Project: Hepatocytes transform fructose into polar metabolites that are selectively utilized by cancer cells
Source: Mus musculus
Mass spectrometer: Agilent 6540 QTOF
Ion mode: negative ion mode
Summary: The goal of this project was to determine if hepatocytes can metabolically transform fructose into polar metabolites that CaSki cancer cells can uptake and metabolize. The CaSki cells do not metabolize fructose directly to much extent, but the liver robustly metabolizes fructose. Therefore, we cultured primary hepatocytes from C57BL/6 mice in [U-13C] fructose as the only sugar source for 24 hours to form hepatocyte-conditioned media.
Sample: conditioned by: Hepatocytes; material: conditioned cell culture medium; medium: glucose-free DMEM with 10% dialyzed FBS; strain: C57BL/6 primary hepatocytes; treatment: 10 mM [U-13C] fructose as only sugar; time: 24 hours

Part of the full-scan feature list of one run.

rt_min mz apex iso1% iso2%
0.97 560.877 3.2e3 - -
1.02 273.130 2.2e4 26 -
1.02 274.131 3.9e3 - -
1.06 465.305 4.3e3 - -
1.06 337.210 3.5e3 - -
1.07 325.188 2.6e4 19 -
1.07 299.112 2.2e4 14 35
1.07 311.173 2.0e4 21 -
1.07 339.206 1.6e4 25 -
1.07 664.316 1.1e4 31 -
1.07 692.347 1.1e4 40 -
1.07 885.560 8.7e3 53 32
1.07 636.283 7.4e3 36 -
1.07 307.197 5.7e3 - -
1.07 720.380 5.3e3 - -
1.07 367.362 4.3e3 - -
1.07 353.206 3.3e3 - -
1.07 608.255 3.3e3 - -
1.07 339.330 3.1e3 - -
1.09 265.152 2.5e5 14 6
1.09 298.947 1.1e5 6 -
1.09 327.230 7.1e3 - -
1.09 435.963 4.7e3 - -
1.09 311.299 4.3e3 - -
1.09 339.326 3.7e3 - -
1.11 281.253 2.0e4 23 -
1.11 281.146 1.6e4 15 -
1.11 279.237 6.7e3 - -
1.11 313.093 5.5e3 - -
1.11 269.250 5.4e3 - -
1.11 303.236 4.8e3 - -
1.11 248.084 4.5e3 - -
1.11 447.139 3.4e3 - -
1.11 280.139 3.3e3 23 -
1.12 255.237 2.3e5 17 2
1.12 227.205 9.4e3 18 -
1.12 253.220 6.3e3 25 -
1.12 241.220 5.4e3 - -
1.12 277.148 5.2e3 26 -
1.12 482.183 4.9e3 - -
1.12 309.177 4.5e3 - -
1.14 293.180 1.0e5 18 -
1.14 297.155 7.2e3 25 -
1.14 377.165 5.3e3 - -
1.14 199.174 4.1e3 - -
1.14 239.132 3.3e3 - -
1.14 498.176 3.1e3 - -
1.16 283.268 1.8e5 19 3
1.16 712.302 1.2e4 43 19
1.16 697.299 9.6e3 35 -
1.16 684.270 7.5e3 42 -
1.16 740.334 7.3e3 55 27
1.16 61.989 6.6e3 - -
1.16 215.036 5.0e3 - -
1.16 239.065 3.3e3 - -
1.16 401.373 3.1e3 - -
1.16 320.108 3.1e3 41 -
1.17 365.125 8.0e3 - -
1.17 870.597 5.0e3 57 -
1.17 171.140 5.0e3 - -
1.19 157.126 5.1e4 10 -
1.19 299.262 5.7e3 27 -
1.19 225.085 4.7e3 - -
1.19 848.614 4.2e3 63 31
1.19 842.567 3.6e3 45 -
1.19 846.597 3.3e3 - -
1.19 667.199 3.0e3 47 -
1.21 395.069 7.1e3 - -
1.21 820.582 6.4e3 64 31
1.21 201.023 6.2e3 - -
1.21 873.673 3.0e3 45 -
1.22 333.096 1.2e5 19 8
1.22 192.052 2.9e4 12 -
1.22 243.996 1.8e4 - -
1.22 205.163 1.3e4 18 -
1.22 417.079 1.2e4 25 13
1.22 280.268 1.0e4 - -
1.22 289.106 9.8e3 20 -
1.22 218.986 5.5e3 - -
1.22 461.045 5.3e3 - -
1.22 244.992 4.2e3 - -
1.22 355.169 3.5e3 - -
1.22 567.010 3.4e3 - -
1.22 355.072 3.1e3 - -
1.24 143.110 7.1e3 - -
1.24 490.952 3.4e3 - -
1.26 307.116 2.2e5 17 7
1.26 385.172 2.7e4 25 -
1.26 329.098 2.5e4 21 10
1.26 145.050 1.2e4 - -
1.26 369.092 1.1e4 22 -
1.26 351.041 9.1e3 - -
1.26 435.063 8.0e3 - -
1.26 475.056 7.1e3 25 -
1.26 391.090 6.8e3 23 -
1.26 763.570 6.0e3 54 -
1.26 541.028 5.9e3 23 -
1.26 413.082 5.6e3 - -
1.26 581.020 4.4e3 - -
1.26 646.992 4.2e3 25 -
1.26 395.974 3.1e3 - -
1.27 187.009 1.1e4 - -
1.27 514.290 8.7e3 36 -
1.27 242.180 3.1e3 - -
1.32 165.045 3.4e3 - -
1.34 584.363 5.1e3 43 -
1.36 129.058 1.5e5 7 1
1.36 182.048 2.0e4 12 -
1.36 169.051 3.8e3 - -
1.37 163.043 1.4e5 10 -
1.37 91.056 2.4e4 8 -
1.37 247.026 3.9e3 - -
1.39 115.078 9.5e3 - -
1.39 556.331 6.0e3 36 -
1.41 172.994 9.2e3 9 -
1.41 199.010 4.1e3 - -
1.41 191.131 3.1e3 - -
1.44 206.085 3.1e4 15 -
1.44 242.030 1.5e4 - -
1.44 548.153 8.4e3 34 -
1.44 187.101 6.8e3 - -
1.46 526.171 2.9e4 34 9
1.46 262.583 2.2e4 32 -
1.46 165.058 2.1e4 - -
1.46 172.101 1.0e4 - -
1.46 151.042 6.8e3 - -
1.46 570.135 4.1e3 - -
1.46 193.019 3.3e3 - -
1.46 244.993 3.2e3 - -
1.47 353.054 5.7e5 20 -
1.47 192.070 2.1e5 12 -
1.47 375.036 4.5e4 21 -
1.47 415.028 2.5e4 21 -
1.47 481.000 1.8e4 - -
1.47 115.042 1.3e4 - -
1.47 520.994 1.1e4 - -
1.47 276.053 9.9e3 - -
1.47 356.063 7.7e3 - -
1.47 181.995 7.4e3 - -
1.47 460.933 7.4e3 29 -
1.47 407.951 7.2e3 - -
1.47 158.085 6.8e3 - -
1.47 586.969 6.7e3 - -
1.47 626.958 6.2e3 - -
1.47 493.919 5.6e3 - -
1.47 135.047 5.5e3 - -
1.47 513.913 5.4e3 - -
1.47 320.017 4.7e3 - -
1.47 560.984 4.4e3 - -
1.47 425.983 4.1e3 - -
1.47 692.934 3.8e3 - -
1.49 208.068 1.9e5 9 6
1.49 307.116 1.2e5 18 6
1.49 289.106 6.8e4 19 -
1.49 333.096 5.2e4 - -
1.49 228.130 2.9e4 - -
1.49 373.088 2.8e4 20 -
1.49 351.105 2.4e4 - -
1.49 395.070 2.4e4 21 -
1.49 292.051 2.3e4 - -
1.49 314.034 2.0e4 - -
1.49 461.040 1.4e4 - -
1.49 248.061 1.2e4 - -
1.49 419.996 1.1e4 - -
1.49 281.112 1.1e4 - -
1.49 459.991 1.1e4 - -
1.49 501.035 1.1e4 - -
1.49 525.962 1.1e4 - -
1.49 142.960 8.7e3 - -
1.49 567.004 8.1e3 - -
1.49 479.053 8.0e3 24 -
1.49 565.956 7.8e3 - -
1.49 607.000 7.6e3 - -
1.49 342.102 7.6e3 - -
1.49 685.209 7.0e3 - -
1.49 121.031 6.1e3 - -
1.49 631.931 5.5e3 - -
1.49 483.021 5.4e3 - -
1.49 672.972 5.1e3 - -
1.49 523.014 4.5e3 - -
1.49 270.071 3.9e3 - -
1.49 408.960 3.4e3 - -
1.49 483.943 3.3e3 - -
1.49 671.921 3.2e3 - -
1.49 371.067 3.0e3 - -
1.50 652.797 6.1e3 - -
1.50 585.022 3.2e3 - -
1.52 218.107 1.6e4 - -
1.54 124.001 3.5e3 - -
1.60 401.373 4.6e3 - -
1.60 168.965 3.9e3 - -
1.60 314.904 3.7e3 - -
1.60 402.877 3.1e3 - -
1.75 560.877 4.9e3 - -
1.77 348.890 3.4e3 - -
1.85 136.985 4.0e3 - -
1.87 198.987 4.2e3 - -
1.89 158.993 6.9e3 - -
1.90 115.003 3.6e4 - -
1.90 71.012 1.1e4 - -
1.90 176.979 3.9e3 - -
1.92 180.976 1.3e4 - -
1.92 129.019 4.5e3 - -
1.92 242.952 4.0e3 - -
1.92 348.890 3.3e3 - -
1.99 220.969 3.1e3 - -
2.07 255.237 1.2e4 - -
2.07 283.268 9.9e3 - -
2.10 337.909 2.8e4 - -
2.12 339.907 1.3e4 - -
2.12 244.989 4.6e3 - -
2.12 344.983 3.3e3 - -
2.14 149.997 3.6e4 - -
2.14 206.085 5.6e3 23 -
2.14 931.019 3.2e3 - -
2.15 353.053 1.4e5 - -
2.15 204.985 6.6e4 8 -
2.15 930.697 4.9e4 - -
2.15 718.767 3.7e4 12 -
2.15 1036.662 3.3e4 15 7
2.15 665.784 2.3e4 - -
2.15 685.780 2.2e4 11 -
2.15 738.762 2.1e4 13 -
2.15 771.749 1.9e4 14 -
2.15 632.798 1.8e4 - -
2.15 791.745 1.8e4 - -
2.15 1014.680 1.6e4 - -
2.15 844.729 1.5e4 - -
2.15 897.711 1.5e4 15 -
2.15 877.714 1.4e4 22 -
2.15 983.679 1.1e4 19 -
2.15 802.744 1.0e4 - -
2.15 789.409 7.6e3 - -
2.15 860.052 7.6e3 - -
2.15 895.374 7.6e3 - -
2.15 838.062 6.9e3 - -
2.15 754.087 6.8e3 - -
2.15 873.385 6.7e3 - -
2.15 407.951 6.5e3 41 -
2.15 1089.643 6.4e3 24 -
2.15 732.096 6.3e3 - -
2.15 767.419 6.2e3 - -
2.15 944.027 5.8e3 - -
2.15 966.017 5.6e3 - -
2.15 626.958 5.4e3 32 -
2.15 683.444 5.3e3 - -
2.15 979.348 5.2e3 - -
2.15 1001.339 5.0e3 - -
2.15 825.231 5.0e3 - -
2.15 811.813 4.9e3 - -
2.15 719.265 4.7e3 93 -
2.15 825.060 4.7e3 - -
2.15 401.374 4.5e3 - -
2.15 686.282 4.3e3 55 -
2.15 917.778 4.3e3 - -
2.15 1120.640 4.3e3 - -
2.15 772.249 4.2e3 67 -
2.15 1162.627 4.1e3 - -
2.15 1071.984 4.0e3 - -
2.15 739.263 4.0e3 71 -
2.15 780.797 3.9e3 - -
2.15 886.761 3.9e3 - -
2.15 984.175 3.8e3 - -
2.15 792.248 3.8e3 - -
2.15 931.196 3.8e3 - -
2.15 1049.991 3.6e3 - -
2.15 922.086 3.6e3 - -
2.15 745.475 3.6e3 - -
2.15 851.437 3.6e3 - -
2.15 1182.646 3.5e3 - -
2.15 898.211 3.5e3 60 -
2.15 816.120 3.5e3 - -
2.15 845.228 3.4e3 - -
2.15 829.454 3.3e3 - -
2.15 957.408 3.3e3 - -
2.15 951.199 3.2e3 - -
2.15 96.977 3.1e3 - -
2.17 248.976 1.8e5 3 -
2.17 375.035 3.0e4 26 -
2.17 415.028 1.8e4 22 -
2.17 114.938 1.6e4 - -
2.17 182.991 1.3e4 - -
2.17 481.000 1.2e4 26 -
2.17 1116.653 1.2e4 22 -
2.17 950.696 1.1e4 - -
2.17 520.995 1.1e4 - -
2.17 1003.677 9.4e3 - -
2.17 1142.626 8.5e3 24 -
2.17 513.915 8.2e3 32 -
2.17 116.936 8.1e3 - -
2.17 566.899 7.9e3 - -
2.17 493.919 7.9e3 30 -
2.17 61.989 7.9e3 - -
2.17 112.987 7.3e3 - -
2.17 1056.661 6.6e3 32 -
2.17 619.880 6.4e3 38 -
2.17 705.849 6.3e3 - -
2.17 725.845 6.2e3 - -
2.17 599.885 6.1e3 - -
2.17 1248.591 5.6e3 - -
2.17 288.967 5.5e3 - -
2.17 831.810 5.3e3 - -
2.17 884.793 4.9e3 - -
2.17 1109.645 4.7e3 - -
2.17 586.966 4.6e3 - -
2.17 937.773 4.4e3 - -
2.17 203.872 4.4e3 - -
2.17 226.967 4.2e3 - -
2.17 878.213 4.1e3 74 -
2.17 1195.608 3.9e3 - -
2.17 794.130 3.9e3 - -
2.17 692.930 3.9e3 - -
2.17 387.953 3.7e3 - -
2.17 1037.162 3.7e3 131 -
2.17 992.725 3.4e3 - -
2.17 205.870 3.4e3 - -
2.17 1043.738 3.4e3 - -
2.17 354.966 3.2e3 - -
2.17 990.759 3.0e3 - -
2.19 246.011 3.1e4 - -
2.19 281.111 1.5e4 17 -
2.19 293.180 4.5e3 - -
2.20 208.068 5.7e5 9 5
2.20 192.069 2.0e5 - -
2.20 248.034 9.4e4 - -
2.20 526.171 7.6e4 - -
2.20 292.051 6.9e4 - -
2.20 202.054 6.9e4 - -
2.20 314.033 6.2e4 - -
2.20 178.054 4.2e4 - -
2.20 371.064 4.0e4 22 -
2.20 262.583 3.4e4 - -
2.20 419.997 2.9e4 - -
2.20 459.991 2.4e4 - -
2.20 525.962 2.3e4 - -
2.20 565.955 1.6e4 - -
2.20 548.152 1.3e4 - -
2.20 91.056 1.1e4 - -
2.20 214.053 9.6e3 - -
2.20 143.035 5.9e3 - -
2.20 129.058 5.6e3 - -
2.20 393.049 5.5e3 - -
2.22 103.041 1.4e5 - -
2.22 128.944 8.2e3 - -
2.22 242.018 3.8e3 - -
2.24 351.106 1.5e4 20 -
2.24 307.116 1.5e4 20 -
2.25 501.034 5.3e3 - -
2.25 130.013 5.2e3 - -
2.25 170.994 3.2e3 - -
2.27 179.038 9.5e4 10 -
2.27 289.106 5.6e4 18 7
2.27 333.095 3.9e4 19 -
2.27 355.077 2.5e4 22 8
2.27 395.070 1.3e4 26 -
2.27 461.042 1.2e4 21 -
2.27 127.003 7.1e3 - -
2.27 567.007 5.9e3 - -
2.27 606.999 5.8e3 26 -
2.27 672.972 5.2e3 23 -
2.27 107.052 5.2e3 - -
2.27 483.025 4.9e3 - -
2.27 439.061 4.5e3 27 -
2.27 388.968 3.0e3 - -
2.27 241.011 3.0e3 - -
2.29 201.019 4.6e3 - -
2.29 483.942 3.9e3 - -
2.29 430.958 3.7e3 - -
2.29 441.946 3.3e3 - -
2.29 536.921 3.1e3 32 -
2.30 168.069 5.2e4 9 -
2.30 345.130 2.1e4 20 -
2.30 344.133 5.5e3 - -
2.39 240.089 6.2e3 - -
2.40 218.106 5.1e4 12 2
2.40 262.071 3.4e3 - -
2.47 206.953 4.0e3 - -
2.47 229.939 3.5e3 - -
2.49 560.878 3.6e3 - -
2.50 401.373 3.6e3 - -
2.54 970.691 4.1e3 - -
2.54 229.941 3.4e3 - -
2.59 103.041 3.4e4 - -
2.59 59.014 5.0e3 - -
2.62 479.053 9.0e3 26 11
2.62 501.035 7.6e3 - -
2.64 228.130 3.2e4 22 3
2.64 351.105 1.4e4 23 -
2.64 395.070 1.2e4 22 -
2.64 181.054 6.1e3 - -
2.64 607.000 3.5e3 - -
2.64 375.975 3.1e3 37 -
2.64 457.069 3.0e3 - -
2.65 307.116 1.2e5 18 7
2.65 373.088 2.4e4 22 9
2.67 585.017 3.7e3 37 -
2.67 408.961 3.4e3 40 -
2.67 454.325 3.0e3 - -
2.75 188.051 6.9e3 - -
2.77 190.055 4.0e4 13 17
